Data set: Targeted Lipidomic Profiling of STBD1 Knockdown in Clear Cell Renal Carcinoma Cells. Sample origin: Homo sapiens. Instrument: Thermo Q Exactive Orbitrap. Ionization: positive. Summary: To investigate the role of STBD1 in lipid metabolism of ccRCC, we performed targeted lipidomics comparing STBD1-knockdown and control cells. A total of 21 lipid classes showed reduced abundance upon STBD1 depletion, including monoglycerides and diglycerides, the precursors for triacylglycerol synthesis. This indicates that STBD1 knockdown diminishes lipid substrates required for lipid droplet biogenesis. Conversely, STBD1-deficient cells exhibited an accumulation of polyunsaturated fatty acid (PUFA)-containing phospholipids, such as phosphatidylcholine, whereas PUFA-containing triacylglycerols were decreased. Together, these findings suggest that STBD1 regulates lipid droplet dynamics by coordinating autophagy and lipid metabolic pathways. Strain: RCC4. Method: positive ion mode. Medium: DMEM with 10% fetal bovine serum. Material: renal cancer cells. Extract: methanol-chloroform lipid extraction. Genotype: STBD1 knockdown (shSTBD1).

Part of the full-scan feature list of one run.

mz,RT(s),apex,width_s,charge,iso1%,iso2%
239.2247,45,5.8e5,6,-,-,-
338.3415,45,4.7e5,6,-,-,-
338.0502,45,1.7e5,4,-,-,-
391.2841,45,8.8e4,9,-,-,-
357.0876,46,5.3e5,6,-,-,-
349.1833,46,4.8e5,6,-,-,-
432.2804,46,4.7e5,4,-,-,-
388.2541,46,4.6e5,4,-,-,-
476.3065,46,3.7e5,9,-,-,-
262.2010,46,3.5e5,4,-,-,-
241.1544,46,2.3e5,6,-,-,-
239.1487,46,1.9e5,9,-,-,-
608.3852,46,1.3e5,6,-,-,-
202.1073,46,1.3e5,4,-,-,-
227.0860,46,1.0e5,9,-,-,-
299.2214,46,5.1e4,6,-,-,-
261.1308,48,6.4e5,7,-,-,-
305.1568,48,5.8e5,6,-,-,-
265.1115,48,5.6e5,7,-,-,-
301.1190,48,4.4e5,4,-,-,-
218.9195,48,3.8e5,9,-,-,-
393.2093,48,3.7e5,6,-,-,-
344.2278,48,3.5e5,6,-,-,-
283.1750,48,3.1e5,6,-,-,-
327.2013,48,2.8e5,7,-,-,-
267.1323,48,1.3e5,6,-,-,-
288.2029,48,1.2e5,6,-,-,-
300.2011,48,9.7e4,9,-,-,-
265.1545,48,7.9e4,8,-,-,-
231.1201,49,6.7e5,6,-,-,-
212.1181,49,1.2e5,6,-,-,-
474.2698,67,3.4e5,4,-,-,-
433.1775,70,1.8e5,7,-,-,-
304.2848,70,1.2e5,6,-,-,-
254.2475,72,7.0e5,6,1,20,-
682.5456,72,6.9e4,8,-,-,-
242.2475,72,3.5e4,14,-,-,-
434.3839,73,6.0e5,9,1,28,-
365.1359,73,1.9e5,7,-,-,-
381.1096,73,8.7e4,6,-,-,-
500.2776,75,2.1e5,11,1,32,-
384.2871,75,2.0e5,9,-,-,-
456.3656,75,1.7e5,11,-,-,-
358.3678,75,1.0e5,11,-,-,-
620.4369,75,9.6e4,9,-,-,-
660.4889,75,9.0e4,8,-,-,-
383.3306,75,8.3e4,20,-,-,-
269.2471,75,6.1e4,9,-,-,-
229.8937,75,6.1e4,11,-,-,-
656.3198,75,6.0e4,8,-,-,-
296.3058,75,5.9e4,11,-,-,-
270.2425,75,5.5e4,14,-,-,-
213.1123,75,5.2e4,12,-,-,-
304.8954,75,4.2e4,12,-,-,-
290.2836,76,2.8e5,6,1,24,-
266.1706,76,1.8e5,6,-,-,-
256.2995,76,1.7e5,9,-,-,-
284.2946,76,1.4e5,9,-,-,-
301.3078,76,1.1e5,8,-,-,-
318.2403,76,8.7e4,9,-,-,-
300.1443,76,8.4e4,12,-,-,-
528.2719,76,7.4e4,9,-,-,-
754.6033,76,7.0e4,14,-,-,-
253.2159,76,6.9e4,11,-,-,-
280.2632,76,6.8e4,12,-,-,-
708.4899,76,6.6e4,9,-,-,-
283.1905,76,5.9e4,12,-,-,-
235.2054,76,5.1e4,17,-,-,-
240.2680,76,4.8e4,8,-,-,-
313.2368,76,4.5e4,14,-,-,-
842.6562,76,4.2e4,11,-,-,-
245.1383,76,3.5e4,16,-,-,-
324.2871,78,4.9e5,9,1,26,-
272.2945,78,1.6e5,8,-,-,-
468.3084,78,1.6e5,9,-,-,-
267.1717,78,1.5e5,6,-,-,-
404.3370,78,1.4e5,9,-,-,-
408.2492,78,1.1e5,6,-,-,-
633.5717,78,1.0e5,6,-,-,-
302.2770,78,1.0e5,8,-,-,-
270.2787,78,8.0e4,14,-,-,-
655.3160,78,7.7e4,12,-,-,-
454.2320,78,7.4e4,11,-,-,-
227.1277,78,7.0e4,6,-,-,-
311.2214,78,5.6e4,16,-,-,-
663.4534,78,5.4e4,12,-,-,-
302.4772,78,5.3e4,8,-,-,-
233.1899,78,4.2e4,11,-,-,-
200.0406,78,3.0e4,32,-,-,-
314.3415,80,3.8e5,11,1,23,-
611.5897,80,1.9e5,5,-,-,-
484.3847,80,1.4e5,8,-,-,-
576.4105,80,1.2e5,8,-,-,-
532.3843,80,1.1e5,8,-,-,-
488.3584,80,9.7e4,6,-,-,-
528.4109,80,9.3e4,8,-,-,-
572.4374,80,9.2e4,8,-,-,-
616.4630,80,8.4e4,9,-,-,-
568.3402,80,8.0e4,8,-,-,-
352.3211,80,6.9e4,10,-,-,-
